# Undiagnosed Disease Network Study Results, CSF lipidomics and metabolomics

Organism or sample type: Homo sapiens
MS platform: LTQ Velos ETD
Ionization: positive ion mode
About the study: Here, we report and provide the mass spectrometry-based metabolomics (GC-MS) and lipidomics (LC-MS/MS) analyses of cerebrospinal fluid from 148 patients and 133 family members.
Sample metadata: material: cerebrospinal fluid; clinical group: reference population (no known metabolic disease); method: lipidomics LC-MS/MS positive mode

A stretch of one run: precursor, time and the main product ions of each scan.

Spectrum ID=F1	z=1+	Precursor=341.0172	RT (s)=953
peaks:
- 327.075 3
- 326.061 77
- 324.954 100
- 323.364 11
- 305.111 4
- 281.180 7
- 256.023 3
- 111.135 4

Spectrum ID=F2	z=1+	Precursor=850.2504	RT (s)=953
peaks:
- 624.781 4
- 472.801 4
- 359.029 16
- 355.070 100
- 341.018 35
- 299.062 13
- 285.010 20
- 282.331 4
- 281.051 35
- 277.342 4
- 266.998 23
- 225.044 8
- 223.064 13
- 215.991 4
- 149.045 8

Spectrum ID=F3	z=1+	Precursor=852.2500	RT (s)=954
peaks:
- 817.162 100
- 816.015 11
- 579.191 7
- 577.307 4
- 505.212 9
- 504.283 7
- 503.085 5
- 447.131 9
- 446.053 5
- 445.177 7
- 431.122 8
- 430.083 4
- 429.169 5
- 373.164 12
- 372.201 6
- 371.144 6
- 357.112 13
- 356.031 11
- 355.058 27
- 281.095 5
- 267.029 3

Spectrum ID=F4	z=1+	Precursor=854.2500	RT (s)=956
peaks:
- 819.148 100
- 818.173 14
- 817.052 6
- 803.051 4
- 580.327 6
- 507.272 6
- 506.126 4
- 505.095 12
- 448.124 5
- 447.149 12
- 446.042 5
- 431.085 5
- 373.217 7
- 372.116 5
- 359.039 8
- 358.061 11
- 357.131 25
- 356.188 10
- 355.284 12
- 283.185 6
- 282.160 6
- 269.039 5

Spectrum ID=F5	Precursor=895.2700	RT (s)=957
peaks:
- 877.511 48
- 865.453 38
- 859.226 48
- 848.385 34
- 839.704 27
- 838.452 43
- 837.434 42
- 835.671 62
- 833.429 25
- 819.901 49
- 810.405 27
- 779.767 41
- 775.206 23
- 763.691 25
- 683.010 20
- 681.102 47
- 660.086 21
- 635.535 54
- 616.320 20
- 608.416 88
- 607.447 100
- 569.261 20

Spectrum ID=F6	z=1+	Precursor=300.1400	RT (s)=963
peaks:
- 283.221 100
- 282.230 74
- 281.285 6
- 258.028 11
- 256.051 6
- 245.022 6
- 241.940 14
- 240.871 6
- 240.053 8
- 232.142 10
- 210.923 19
- 200.080 14
- 180.997 6
- 177.163 10
- 167.909 9
- 123.084 19

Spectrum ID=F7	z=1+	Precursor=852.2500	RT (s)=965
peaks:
- 834.709 13
- 817.210 100
- 816.103 13
- 796.104 10
- 794.635 9
- 669.399 9
- 634.372 13
- 602.378 11
- 552.395 16
- 551.388 21
- 507.265 12
- 505.191 10
- 503.057 8
- 465.445 7
- 447.126 8
- 431.086 7
- 373.113 8
- 371.099 10
- 357.028 28
- 356.096 15
- 355.078 18
- 281.026 7

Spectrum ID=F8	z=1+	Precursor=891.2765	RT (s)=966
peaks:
- 881.996 26
- 874.452 29
- 873.378 100
- 859.362 17
- 858.099 26
- 855.365 48
- 853.407 16
- 852.626 20
- 847.273 14
- 834.197 20
- 833.427 58
- 832.651 38
- 831.522 18
- 830.731 24
- 806.820 28
- 806.004 58
- 796.283 16
- 773.035 48
- 759.362 21
- 716.934 16
- 611.099 22
- 445.102 23

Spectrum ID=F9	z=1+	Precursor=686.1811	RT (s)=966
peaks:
- 429.088 15
- 371.101 3
- 359.028 8
- 355.070 100
- 341.018 20
- 299.062 28
- 297.083 5
- 285.010 17
- 281.051 68
- 266.999 16
- 225.043 16
- 223.064 59
- 207.032 13

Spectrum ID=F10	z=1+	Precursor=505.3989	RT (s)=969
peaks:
- 499.440 10
- 497.011 100
- 489.098 10
- 488.254 31
- 487.285 42
- 478.348 10
- 469.281 14
- 447.156 31
- 445.921 12
- 445.010 30
- 441.941 11
- 431.472 8
- 429.468 17
- 421.221 15
- 390.263 17
- 387.073 15
- 367.927 9
- 349.258 10
- 311.363 13
- 247.145 11
- 238.100 18
- 220.242 8

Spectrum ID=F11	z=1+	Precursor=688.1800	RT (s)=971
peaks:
- 431.086 23
- 430.089 9
- 429.087 10
- 357.067 100
- 356.070 43
- 355.070 85
- 343.016 14
- 342.016 8
- 341.018 14
- 301.059 20
- 300.061 13
- 299.060 30
- 285.009 14
- 283.048 50
- 282.051 29
- 281.051 78
- 268.995 9
- 266.998 17
- 225.057 29
- 224.064 17
- 223.064 92
- 207.032 16

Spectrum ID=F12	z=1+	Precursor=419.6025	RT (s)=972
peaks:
- 119.129 11
- 101.115 5
- 100.112 100

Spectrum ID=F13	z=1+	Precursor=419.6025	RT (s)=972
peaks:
- 347.438 3
- 346.557 100
- 345.858 20
- 100.166 21

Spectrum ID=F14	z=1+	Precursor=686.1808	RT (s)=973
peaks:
- 429.088 17
- 371.101 5
- 359.029 6
- 355.070 100
- 341.018 15
- 299.062 25
- 297.083 6
- 285.009 13
- 281.051 68
- 266.999 13
- 225.043 15
- 223.064 61
- 207.032 10

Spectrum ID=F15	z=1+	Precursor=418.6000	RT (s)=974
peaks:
- 347.415 3
- 346.535 100
- 100.194 17

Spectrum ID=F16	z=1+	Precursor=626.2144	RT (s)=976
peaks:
- 607.703 4
- 482.473 3
- 429.094 8
- 371.101 4
- 359.029 7
- 355.070 100
- 341.018 25
- 299.063 14
- 297.084 6
- 285.010 16
- 281.051 35
- 266.999 20
- 225.045 7
- 223.064 33
- 207.033 5
- 149.044 4
- 136.889 3

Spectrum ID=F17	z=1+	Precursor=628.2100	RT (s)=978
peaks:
- 611.470 8
- 521.210 12
- 447.098 50
- 446.154 10
- 445.160 11
- 373.044 100
- 372.101 29
- 371.086 51
- 357.090 16
- 356.094 8
- 355.146 9
- 223.081 4

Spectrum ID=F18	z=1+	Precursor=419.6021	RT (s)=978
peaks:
- 119.129 11
- 101.115 6
- 100.112 100

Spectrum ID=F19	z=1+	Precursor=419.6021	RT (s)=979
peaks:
- 347.536 16
- 346.556 100
- 100.198 18

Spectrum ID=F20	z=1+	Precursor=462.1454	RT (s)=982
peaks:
- 430.088 25
- 360.029 39
- 359.027 12
- 347.329 3
- 342.018 100
- 341.017 32
- 325.987 3
- 225.041 3
- 208.032 3
- 172.101 4
- 149.045 19
- 149.023 3
- 147.066 8
- 123.909 3

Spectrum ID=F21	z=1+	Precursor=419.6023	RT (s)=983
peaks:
- 119.129 10
- 100.112 100

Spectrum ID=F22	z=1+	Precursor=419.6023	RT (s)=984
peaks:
- 275.216 10
- 100.076 100

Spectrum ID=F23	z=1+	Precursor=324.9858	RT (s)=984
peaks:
- 307.302 77
- 306.204 79
- 293.185 100
- 279.280 26
- 270.109 22
- 268.196 31
- 266.925 78
- 265.149 40
- 251.169 47
- 241.085 48
- 215.236 25
- 213.086 30
- 211.099 15
- 209.174 33
- 193.190 46
- 188.160 13
- 175.179 10
- 137.154 27
- 114.046 20
- 97.033 17

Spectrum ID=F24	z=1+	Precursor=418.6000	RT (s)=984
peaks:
- 119.129 10
- 100.112 100

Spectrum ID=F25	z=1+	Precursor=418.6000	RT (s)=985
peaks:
- 100.122 100

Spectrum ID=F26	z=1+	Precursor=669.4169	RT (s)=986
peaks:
- 651.197 4
- 613.297 16
- 612.594 8
- 611.426 100
- 608.832 3
- 606.514 5
- 371.057 3

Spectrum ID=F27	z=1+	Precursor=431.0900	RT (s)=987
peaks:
- 361.015 10
- 342.995 100
- 342.060 15
- 341.043 17

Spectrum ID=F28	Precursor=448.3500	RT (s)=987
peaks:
- 432.081 100
- 431.231 7
- 308.159 5
- 307.213 3
- 290.138 16
- 289.196 12
- 142.132 8
- 141.104 13
- 99.093 4
- 85.091 5

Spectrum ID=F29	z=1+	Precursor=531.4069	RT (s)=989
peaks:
- 513.370 39
- 345.200 100
- 291.168 31
- 273.220 40
- 185.232 4
- 167.215 4

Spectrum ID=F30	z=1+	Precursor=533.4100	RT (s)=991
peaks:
- 515.383 66
- 514.438 24
- 347.211 100
- 346.226 57
- 345.213 22
- 293.160 29
- 292.171 19
- 291.162 12
- 275.144 36
- 274.161 24
- 273.162 17
- 185.161 5
- 167.158 5
- 125.139 6
- 111.062 11

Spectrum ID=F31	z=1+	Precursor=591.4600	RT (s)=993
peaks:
- 574.451 58
- 573.378 79
- 572.710 15
- 555.473 7
- 553.463 7
- 535.411 6
- 533.422 100
- 532.570 18
- 531.281 13
- 499.422 4
- 423.203 12
- 422.298 16
- 416.357 8
- 404.988 9
- 387.248 60
- 386.292 38
- 385.246 61
- 327.060 8
- 325.097 4
- 293.008 10
- 269.231 5
- 221.142 8

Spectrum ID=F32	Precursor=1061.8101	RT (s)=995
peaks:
- 1024.203 55
- 1003.190 26
- 976.514 23
- 946.585 19
- 918.128 15
- 885.598 21
- 871.752 37
- 867.750 17
- 786.626 20
- 761.561 34
- 755.410 19
- 714.658 44
- 712.658 34
- 649.612 23
- 554.577 21
- 530.253 100
- 467.455 18
- 277.294 27

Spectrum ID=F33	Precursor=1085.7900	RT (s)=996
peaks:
- 1067.731 100
- 1066.969 38
- 1028.367 22
- 1025.227 34
- 1003.786 18
- 981.511 24
- 971.528 39
- 970.326 22
- 954.326 34
- 913.703 18
- 863.670 19
- 857.537 31
- 854.086 23
- 845.378 25
- 819.052 29
- 771.552 39
- 737.165 25
- 723.445 22
- 686.448 22
- 669.525 27
- 555.179 43
- 417.387 40

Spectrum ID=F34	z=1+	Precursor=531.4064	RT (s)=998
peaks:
- 513.364 46
- 345.189 100
- 291.183 31
- 273.180 43
- 185.175 5
- 167.169 4
- 111.123 9

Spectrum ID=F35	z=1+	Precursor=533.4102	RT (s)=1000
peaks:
- 515.373 71
- 514.438 24
- 513.698 3
- 347.173 100
- 346.225 57
- 345.193 26
- 293.137 27
- 292.151 18
- 291.133 12
- 275.145 38
- 274.180 25
- 273.174 17
- 185.186 4
- 125.121 6
- 112.124 4
- 111.083 12

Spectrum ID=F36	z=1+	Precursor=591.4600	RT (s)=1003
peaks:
- 582.007 5
- 574.394 77
- 573.511 100
- 572.823 47
- 555.593 4
- 554.278 4
- 547.453 9
- 535.422 5
- 533.377 85
- 532.392 36
- 531.176 10
- 502.970 9
- 442.739 4
- 429.106 19
- 415.065 5
- 387.274 6
- 386.065 5
- 385.087 14
- 369.251 5
- 355.096 4
- 341.226 5
- 221.050 12

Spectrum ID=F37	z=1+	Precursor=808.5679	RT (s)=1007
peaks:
- 762.596 11
- 694.483 5
- 678.495 9
- 666.435 23
- 651.083 3
- 650.445 100
- 649.499 58
- 648.631 17
- 621.429 28
- 620.412 4
- 606.496 4
- 537.345 16
- 477.302 3
- 222.078 5
- 184.057 19

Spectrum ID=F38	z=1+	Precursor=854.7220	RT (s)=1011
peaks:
- 796.665 8
- 740.611 5
- 680.624 3
- 569.386 4
- 516.430 4
- 496.522 100
- 496.197 39
- 495.517 5
- 440.134 27
- 392.739 3
- 196.048 12
- 195.041 5
- 184.073 4

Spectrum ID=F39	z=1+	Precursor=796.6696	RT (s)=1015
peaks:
- 496.522 100
- 496.197 31
- 495.517 5
- 440.134 48
- 196.048 41
- 195.042 21

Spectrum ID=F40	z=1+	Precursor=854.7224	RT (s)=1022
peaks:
- 837.538 37
- 836.557 7
- 819.538 9
- 818.763 8
- 816.423 3
- 811.327 4
- 808.781 7
- 796.646 100
- 795.565 16
- 794.471 10
- 769.392 12
- 735.974 4
- 734.563 3
- 711.462 51
- 636.358 3
- 604.288 10
- 603.335 8
- 600.130 6
- 476.312 4

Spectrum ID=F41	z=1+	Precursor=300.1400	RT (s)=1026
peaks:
- 283.192 100
- 282.200 29
- 267.981 14
- 264.275 6
- 258.902 4
- 245.169 10
- 243.089 8
- 242.211 4
- 241.059 16
- 240.161 4
- 232.105 15
- 214.813 7
- 201.086 9
- 187.237 7
- 178.081 4
- 177.115 6
- 168.215 12
- 167.162 3
- 117.149 3

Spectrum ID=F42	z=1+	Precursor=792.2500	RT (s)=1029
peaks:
- 757.225 34
- 743.169 100
- 742.350 21
- 521.112 13
- 505.074 50
- 504.071 20
- 503.101 22
- 447.056 14
- 446.088 6
- 445.057 8
- 431.047 21
- 430.078 12
- 429.073 15
- 373.067 9
- 372.075 5
- 371.074 11
- 357.034 7
- 356.007 6
- 355.065 10
- 283.001 6
- 282.009 5
- 281.022 12

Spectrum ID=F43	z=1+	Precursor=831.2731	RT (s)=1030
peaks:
- 814.482 15
- 813.657 20
- 795.154 41
- 788.659 16
- 772.849 19
- 771.468 81
- 768.575 27
- 763.445 22
- 762.636 12
- 746.764 12
- 745.811 28
- 723.908 22
- 713.399 31
- 711.535 100
- 698.693 19
- 696.007 16
- 689.541 24
- 613.329 13
- 487.236 46
- 465.503 69
- 371.165 16
- 184.113 26

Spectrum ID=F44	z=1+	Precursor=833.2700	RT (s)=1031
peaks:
- 827.547 88
- 822.185 56
- 816.714 100
- 815.845 62
- 814.766 29
- 807.136 29
- 795.541 48
- 782.459 51
- 775.606 34
- 747.295 39
- 735.634 27
- 718.442 26
- 713.512 32
- 697.660 30
- 687.348 78
- 587.389 34
- 552.477 58
- 545.605 28
- 466.444 29
- 457.064 46
- 285.090 30
- 283.016 61

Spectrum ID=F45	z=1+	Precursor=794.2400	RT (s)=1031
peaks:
- 759.339 25
- 758.721 5
- 745.061 100
- 743.896 8
- 523.130 5
- 520.914 9
- 507.187 23
- 506.144 20
- 505.064 28
- 504.078 8
- 494.599 6
- 448.083 6
- 447.149 8
- 433.253 5
- 432.130 10
- 431.160 14
- 430.181 4
- 373.151 7
- 357.052 9
- 283.011 6
- 282.111 5
- 281.061 5

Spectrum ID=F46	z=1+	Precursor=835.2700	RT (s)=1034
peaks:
- 818.723 25
- 817.643 20
- 799.463 24
- 789.662 50
- 788.292 18
- 777.400 24
- 776.397 23
- 775.434 14
- 761.394 14
- 736.742 11
- 732.333 10
- 720.413 13
- 718.703 28
- 717.396 12
- 711.443 10
- 691.632 10
- 690.441 100
- 689.511 49
- 670.844 13
- 616.478 13
- 588.427 17
- 184.105 14

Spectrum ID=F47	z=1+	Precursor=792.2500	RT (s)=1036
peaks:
- 757.183 30
- 743.138 100
- 741.736 12
- 521.192 8
- 505.047 53
- 504.078 18
- 503.032 17
- 447.163 13
- 446.187 6
- 445.153 6
- 431.109 18
- 430.102 9
- 429.028 6
- 373.065 11
- 372.249 4
- 371.051 12
- 357.115 4
- 356.108 4
- 355.108 10
- 283.067 4
- 282.252 4
- 281.057 9

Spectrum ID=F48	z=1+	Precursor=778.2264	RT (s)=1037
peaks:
- 726.499 4
- 672.881 5
- 669.507 5
- 595.476 7
- 429.088 10
- 371.102 5
- 359.028 18
- 355.070 100
- 341.018 37
- 299.062 14
- 285.009 15
- 281.052 34
- 266.999 16
- 261.774 4
- 225.044 10
- 223.064 21
- 207.033 10
- 147.066 4
- 146.981 10
- 125.983 3
- 115.883 4
- 102.106 3

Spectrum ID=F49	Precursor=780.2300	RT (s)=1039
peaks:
- 720.525 4
- 521.071 9
- 519.064 4
- 505.005 3
- 447.086 27
- 446.139 15
- 445.057 19
- 431.082 11
- 430.126 4
- 429.160 8
- 373.080 19
- 372.167 11
- 371.155 19
- 357.047 9
- 356.073 6
- 355.044 12
- 343.008 4
- 340.963 5
- 281.075 5
- 225.007 5
- 223.020 5
- 184.059 100

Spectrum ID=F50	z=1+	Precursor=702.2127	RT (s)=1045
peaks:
- 693.940 9
- 685.485 44
- 684.644 37
- 683.521 22
- 682.525 5
- 667.165 29
- 664.725 5
- 645.166 6
- 644.304 5
- 643.391 10
- 642.556 7
- 617.249 12
- 595.049 55
- 579.108 7
- 562.996 6
- 503.370 15
- 402.367 100
- 401.195 55
- 246.083 5
- 244.974 5
- 189.040 7
- 184.043 25

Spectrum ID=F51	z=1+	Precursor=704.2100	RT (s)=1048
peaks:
- 695.589 53
- 690.495 13
- 687.648 35
- 686.586 65
- 685.758 29
- 669.148 34
- 668.222 15
- 647.329 7
- 646.402 14
- 645.244 18
- 628.490 7
- 597.118 54
- 581.116 19
- 559.654 7
- 504.397 11
- 432.450 10
- 428.346 7
- 427.372 21
- 426.337 8
- 402.921 23
- 185.013 9
- 184.059 100

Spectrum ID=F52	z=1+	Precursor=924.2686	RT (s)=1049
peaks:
- 429.089 11
- 415.034 5
- 371.101 4
- 359.028 23
- 355.070 100
- 341.018 54
- 299.062 14
- 285.010 25
- 281.051 36
- 266.999 24
- 225.043 8
- 223.063 12
- 221.084 8
- 207.032 6
- 149.045 11
- 147.066 4
- 146.981 3

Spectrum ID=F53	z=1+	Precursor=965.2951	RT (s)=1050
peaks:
- 948.845 15
- 947.622 37
- 946.632 13
- 934.925 9
- 930.253 9
- 929.377 17
- 928.495 23
- 927.405 13
- 923.309 10
- 922.077 15
- 914.379 16
- 907.540 100
- 906.413 22
- 905.501 30
- 904.489 12
- 883.587 16
- 880.389 37
- 879.376 38
- 825.307 32
- 742.602 11
- 741.522 40
- 740.562 59

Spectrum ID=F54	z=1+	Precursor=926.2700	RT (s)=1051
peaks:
- 361.027 13
- 360.029 12
- 359.028 23
- 357.068 58
- 356.071 43
- 355.070 100
- 343.016 26
- 342.018 31
- 341.018 66
- 299.062 17
- 285.010 34
- 283.048 15
- 282.052 17
- 281.051 47
- 268.000 15
- 266.999 36
- 225.044 12
- 223.064 16
- 221.084 12
- 207.033 12
- 149.045 20
- 147.066 12

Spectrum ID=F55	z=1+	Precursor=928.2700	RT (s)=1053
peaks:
- 361.028 19
- 360.029 15
- 359.046 19
- 358.069 36
- 357.067 100
- 356.071 63
- 355.071 71
- 344.017 20
- 343.015 64
- 342.018 33
- 341.018 34
- 299.062 18
- 287.007 19
- 285.011 18
- 283.048 29
- 282.051 15
- 281.050 34
- 268.996 24
- 266.998 27
- 225.044 14
- 223.065 24
- 149.044 14

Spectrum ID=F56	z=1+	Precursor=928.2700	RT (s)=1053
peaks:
- 893.042 100
- 891.390 7
- 877.122 4
- 655.132 3
- 654.146 4
- 521.188 3
- 448.052 4
- 447.034 8
- 433.083 11
- 432.011 15
- 431.015 31
- 430.001 17
- 429.031 14
- 373.026 9
- 372.068 4
- 371.020 6
- 359.085 5
- 358.063 6
- 357.019 16
- 356.034 10
- 355.013 12
- 282.974 4

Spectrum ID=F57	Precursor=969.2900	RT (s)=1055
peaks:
- 954.161 34
- 933.490 100
- 925.562 35
- 911.547 51
- 884.438 71
- 883.603 72
- 879.775 91
- 867.082 57
- 854.207 67
- 852.340 70
- 850.421 49
- 846.635 46
- 826.774 34
- 788.719 40
- 742.503 35
- 741.470 36
- 740.534 63
- 714.231 23
- 698.154 35
- 523.108 27
- 504.185 41
- 377.044 46

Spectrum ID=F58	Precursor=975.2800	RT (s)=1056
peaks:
- 959.294 15
- 958.560 33
- 957.434 22
- 956.657 53
- 942.695 20
- 938.643 16
- 931.956 26
- 924.309 37
- 920.589 22
- 918.664 33
- 917.581 64
- 916.603 88
- 915.743 17
- 914.869 35
- 890.667 22
- 889.123 49
- 859.472 29
- 857.538 28
- 854.705 33
- 741.709 74
- 740.729 100
- 429.111 16

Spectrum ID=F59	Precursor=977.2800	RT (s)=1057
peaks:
- 960.760 51
- 959.135 100
- 941.908 29
- 940.151 54
- 936.565 29
- 932.969 24
- 926.365 36
- 918.141 52
- 916.941 44
- 892.624 21
- 891.231 23
- 881.578 31
- 876.643 29
- 859.196 26
- 801.612 21
- 800.611 17
- 791.455 26
- 770.644 23
- 741.503 26
- 740.531 97
- 446.938 18
- 211.015 22

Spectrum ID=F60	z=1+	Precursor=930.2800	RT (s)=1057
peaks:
- 895.076 100
- 433.148 19
- 432.103 16
- 431.185 21
- 357.080 11
